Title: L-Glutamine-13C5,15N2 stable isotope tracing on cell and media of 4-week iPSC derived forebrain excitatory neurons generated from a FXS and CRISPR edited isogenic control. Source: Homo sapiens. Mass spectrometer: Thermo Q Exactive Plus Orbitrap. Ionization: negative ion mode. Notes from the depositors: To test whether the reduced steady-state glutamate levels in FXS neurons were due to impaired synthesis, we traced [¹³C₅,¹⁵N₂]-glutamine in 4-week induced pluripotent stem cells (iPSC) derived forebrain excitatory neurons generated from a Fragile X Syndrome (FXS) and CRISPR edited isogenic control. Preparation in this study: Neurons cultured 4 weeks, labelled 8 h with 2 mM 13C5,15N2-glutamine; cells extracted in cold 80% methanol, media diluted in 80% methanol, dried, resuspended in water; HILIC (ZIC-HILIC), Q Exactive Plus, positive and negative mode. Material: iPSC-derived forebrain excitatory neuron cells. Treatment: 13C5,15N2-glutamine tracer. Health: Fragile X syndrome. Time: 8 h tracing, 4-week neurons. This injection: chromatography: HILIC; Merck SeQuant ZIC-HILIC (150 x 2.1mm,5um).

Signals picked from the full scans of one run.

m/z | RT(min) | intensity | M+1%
236.094 | 3.29 | 1.4e5 | 21
286.096 | 3.29 | 1.4e5 | -
254.080 | 3.29 | 1.4e5 | -
308.127 | 3.29 | 1.4e5 | -
251.069 | 3.29 | 1.4e5 | -
260.115 | 3.29 | 1.3e5 | -
224.058 | 3.29 | 1.3e5 | -
292.132 | 3.29 | 1.3e5 | -
269.080 | 3.29 | 1.3e5 | -
235.083 | 3.29 | 1.2e5 | -
221.058 | 3.29 | 1.2e5 | 21
256.095 | 3.29 | 1.2e5 | -
247.095 | 3.29 | 1.2e5 | -
162.041 | 3.29 | 1.2e5 | -
309.122 | 3.29 | 1.2e5 | -
258.111 | 3.29 | 1.2e5 | -
292.095 | 3.29 | 1.2e5 | -
261.111 | 3.29 | 1.2e5 | -
71.012 | 3.29 | 1.2e5 | -
283.095 | 3.29 | 1.2e5 | -
317.127 | 3.29 | 1.2e5 | -
291.111 | 3.29 | 1.1e5 | -
102.055 | 3.29 | 1.1e5 | -
252.089 | 3.29 | 1.1e5 | -
326.137 | 3.29 | 1.1e5 | -
223.083 | 3.29 | 1.1e5 | -
242.079 | 3.29 | 1.1e5 | -
267.112 | 3.29 | 1.1e5 | -
174.086 | 3.31 | 1.6e5 | -
160.087 | 3.31 | 1.6e5 | -
593.173 | 3.33 | 2.4e5 | -
147.075 | 3.33 | 1.5e5 | -
137.058 | 3.33 | 1.5e5 | -
133.065 | 3.33 | 1.1e5 | -
143.082 | 3.36 | 1.2e5 | -
83.012 | 3.36 | 1.1e5 | -
169.097 | 3.38 | 2.0e5 | -
129.055 | 3.43 | 6.3e5 | -
116.927 | 3.43 | 1.5e5 | -
146.024 | 3.43 | 1.2e5 | -
85.003 | 3.45 | 2.5e5 | -
292.061 | 3.45 | 1.7e5 | -
99.007 | 3.45 | 1.6e5 | -
140.034 | 3.45 | 1.3e5 | -
172.957 | 3.48 | 3.2e5 | -
170.996 | 3.48 | 2.0e5 | -
233.068 | 3.48 | 2.0e5 | -
251.069 | 3.48 | 1.7e5 | -
158.081 | 3.48 | 1.7e5 | -
292.132 | 3.48 | 1.6e5 | -
164.071 | 3.48 | 1.5e5 | -
272.116 | 3.48 | 1.3e5 | -
277.096 | 3.48 | 1.3e5 | -
224.069 | 3.48 | 1.3e5 | -
268.132 | 3.48 | 1.2e5 | -
283.106 | 3.48 | 1.2e5 | -
286.106 | 3.48 | 1.2e5 | -
295.106 | 3.48 | 1.2e5 | -
320.127 | 3.48 | 1.1e5 | -
225.053 | 3.48 | 1.1e5 | -
238.093 | 3.48 | 1.1e5 | -
246.063 | 3.48 | 1.1e5 | -
267.112 | 3.48 | 1.1e5 | -
228.932 | 3.48 | 1.1e5 | -
333.122 | 3.48 | 1.0e5 | -
322.143 | 3.48 | 1.0e5 | -
233.079 | 3.48 | 1.0e5 | -
339.132 | 3.48 | 1.0e5 | -
227.057 | 3.48 | 1.0e5 | -
261.089 | 3.48 | 1.0e5 | -
266.104 | 3.50 | 1.3e5 | -
229.084 | 3.52 | 9.9e5 | -
144.019 | 3.52 | 9.8e5 | -
94.028 | 3.52 | 9.7e5 | -
227.105 | 3.52 | 9.6e5 | 2
117.045 | 3.52 | 9.5e5 | -
242.105 | 3.52 | 9.5e5 | -
240.089 | 3.52 | 9.5e5 | -
146.046 | 3.52 | 9.3e5 | -
100.003 | 3.52 | 9.2e5 | -
217.073 | 3.52 | 9.1e5 | -
176.057 | 3.52 | 9.1e5 | -
251.105 | 3.52 | 8.8e5 | -
165.041 | 3.52 | 8.5e5 | -
218.104 | 3.52 | 8.4e5 | -
79.029 | 3.52 | 8.3e5 | -
223.073 | 3.52 | 8.1e5 | -
197.083 | 3.52 | 8.1e5 | -
201.089 | 3.52 | 8.1e5 | -
257.116 | 3.52 | 7.9e5 | -
218.068 | 3.52 | 7.7e5 | -
190.061 | 3.52 | 7.7e5 | -
149.082 | 3.52 | 7.7e5 | -
192.077 | 3.52 | 7.7e5 | -
119.048 | 3.52 | 7.6e5 | -
141.020 | 3.52 | 7.5e5 | -
189.041 | 3.52 | 7.4e5 | -
112.039 | 3.52 | 7.4e5 | -
174.041 | 3.52 | 7.3e5 | -
230.068 | 3.52 | 7.3e5 | -
